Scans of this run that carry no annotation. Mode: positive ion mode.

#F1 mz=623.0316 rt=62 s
**Abundant** 540.0071, 623.0335, 477.9902, 558.0176
**Less abundant** 475.9938, 393.9703, 455.9862, 415.9730, 413.9763, 331.9528

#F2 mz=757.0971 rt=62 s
**Abundant** 644.0149
**Less abundant** 136.0712, 645.0189, 622.0334, 537.9330
**Low abundance** 311.0042, 432.1471, 564.3370, 643.9017, 712.9255

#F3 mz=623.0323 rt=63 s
**Abundant** 623.0316, 540.0054, 477.9893, 558.0160
**Less abundant** 475.9932, 393.9702, 455.9874, 413.9753, 415.9713, 541.0107

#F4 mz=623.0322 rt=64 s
**Abundant** 623.0326, 540.0065, 477.9894, 558.0164
**Less abundant** 475.9930, 455.9880, 393.9704, 415.9717, 413.9774, 331.9526

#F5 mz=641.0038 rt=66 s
**Abundant** 602.0238
**Less abundant** 603.0297, 201.1248, 540.0031, 188.0129, 455.9713, 443.2169, 393.9889, 407.0709, 499.0933

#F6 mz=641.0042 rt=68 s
**Abundant** 602.0269
**Less abundant** 603.0216, 582.0093, 631.0178, 637.9603, 189.0924, 541.0038, 615.9688, 415.1617, 375.1259

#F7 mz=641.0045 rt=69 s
**Abundant** 602.0267
**Less abundant** 603.0168, 604.0331, 351.1403, 601.8660, 192.0655, 430.1638, 541.0151, 622.0108, 582.0248

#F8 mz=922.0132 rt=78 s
**Abundant** 922.0184
**Less abundant** 317.0930, 669.0756, 696.9193
**Low abundance** 376.9644, 656.1896, 176.0204, 499.0658, 305.1523, 622.0184

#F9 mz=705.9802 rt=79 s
**Abundant** 644.0104, 602.0195
**Less abundant** 705.9849, 685.9840, 645.0165, 622.0276
**Low abundance** 413.0048, 261.1448, 657.9854, 622.0677

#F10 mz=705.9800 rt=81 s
**Abundant** 644.0132, 705.9838, 602.0214
**Less abundant** 645.0248, 603.0311, 703.9755, 582.0198, 685.9542, 622.0303, 529.9473

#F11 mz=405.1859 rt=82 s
**Abundant** 262.1285, 144.1014
**Less abundant** 244.1182, 246.1053, 337.2034, 144.0824, 128.0711, 130.0883, 133.0499, 196.1420

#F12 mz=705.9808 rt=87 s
**Abundant** 644.0121, 705.9848, 602.0229
**Less abundant** 703.9760, 430.9474, 645.0109, 582.0029, 248.0530, 339.9976, 686.0075

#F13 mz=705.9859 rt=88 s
**Abundant** 644.0184, 705.9811, 602.0251
**Less abundant** 645.0212, 603.0255, 686.0021, 168.0091, 195.0212, 685.9506, 166.0959

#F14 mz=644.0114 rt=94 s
**Abundant** 602.0257, 644.0136
**Less abundant** 603.0261, 518.0042, 582.0154, 639.9904, 601.9688, 351.9634, 186.1304, 436.0114

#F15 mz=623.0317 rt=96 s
**Abundant** 623.0313, 540.0057, 558.0166, 477.9888
**Less abundant** 393.9712, 475.9926, 455.9869, 415.9724, 413.9762, 541.0087

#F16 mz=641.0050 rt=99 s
**Abundant** 602.0192
**Less abundant** 603.0105, 582.0092, 455.9802, 115.0434
**Low abundance** 625.3518, 128.0526, 286.9335, 361.0359, 311.9443

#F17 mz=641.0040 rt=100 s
**Abundant** 602.0292
**Less abundant** 540.0025, 603.0252, 641.0087, 601.9648, 637.9622, 604.0272, 312.1170, 390.1549
**Low abundance** 477.9779

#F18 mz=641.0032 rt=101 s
**Abundant** 602.0228
**Less abundant** 641.0082, 604.0229, 540.0089, 582.0093, 477.9882, 603.0200, 623.0366, 630.9828, 393.9685

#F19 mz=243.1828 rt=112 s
**Abundant** 102.0933, 123.1189
**Less abundant** 110.0749, 184.1688, 195.0921, 128.1090, 103.0936, 193.1406, 222.0713, 123.0973

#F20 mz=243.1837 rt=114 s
**Abundant** 102.0938, 123.1182
**Less abundant** 95.0898, 202.1023, 124.1210, 110.0762, 100.1145, 121.1057
**Low abundance** 132.0986, 103.0944

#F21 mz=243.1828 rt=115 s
**Abundant** 102.0919, 123.1184
**Less abundant** 103.0915, 98.0982, 202.1011, 207.0269, 190.0487, 149.9831, 241.1410, 145.0484

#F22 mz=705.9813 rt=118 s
**Abundant** 644.0083, 705.9839, 602.0213
**Less abundant** 685.9760, 645.0074, 582.0203, 219.0155, 697.9882, 393.9738, 657.9756

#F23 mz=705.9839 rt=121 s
**Abundant** 644.0099, 705.9812, 602.0237
**Less abundant** 645.0134, 468.0974, 375.9646, 478.1323, 665.9609, 435.9796, 685.9752

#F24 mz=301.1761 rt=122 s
**Abundant** 158.1164
**Less abundant** 135.0858, 116.0783, 199.0173, 102.0582, 147.0357, 157.1181, 127.0336, 185.1038, 283.2787

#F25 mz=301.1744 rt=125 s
**Abundant** 158.1167
**Less abundant** 159.1213, 116.0737, 144.1057, 185.0965, 173.1027, 188.0653, 150.0567, 225.0971
**Low abundance** 250.0278

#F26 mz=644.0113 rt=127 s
**Abundant** 644.0101, 602.0157
**Less abundant** 562.0117, 603.0300, 539.9974, 582.0185, 249.9715, 331.9536, 479.9738, 520.0134

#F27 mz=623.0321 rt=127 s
**Abundant** 623.0316, 540.0054, 477.9885, 558.0162
**Less abundant** 393.9695, 475.9927, 455.9872, 413.9756, 415.9725, 541.0066

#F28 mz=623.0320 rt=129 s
**Abundant** 540.0058, 623.0310, 477.9883, 558.0152
**Less abundant** 475.9934, 393.9692, 455.9857, 413.9763, 415.9711, 541.0109

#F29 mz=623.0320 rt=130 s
**Abundant** 623.0312, 540.0065, 477.9891, 558.0164
**Less abundant** 475.9930, 393.9704, 455.9858, 413.9773, 415.9730, 331.9535

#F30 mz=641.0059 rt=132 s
**Abundant** 602.0204
**Less abundant** 603.0281, 640.9998, 582.0161, 162.0744, 540.0124, 213.1319
**Low abundance** 604.0115, 504.1374, 374.4372

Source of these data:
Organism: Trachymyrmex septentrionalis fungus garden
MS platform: maXis
Sample: method: C18 reversed phase, ESI positive, maXis Q-TOF; material: fungus garden; extract: dichloromethane:methanol 2:1
Project: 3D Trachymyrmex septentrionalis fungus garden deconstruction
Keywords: Trachymyrmex septentrionalis, Fungus garden
Repository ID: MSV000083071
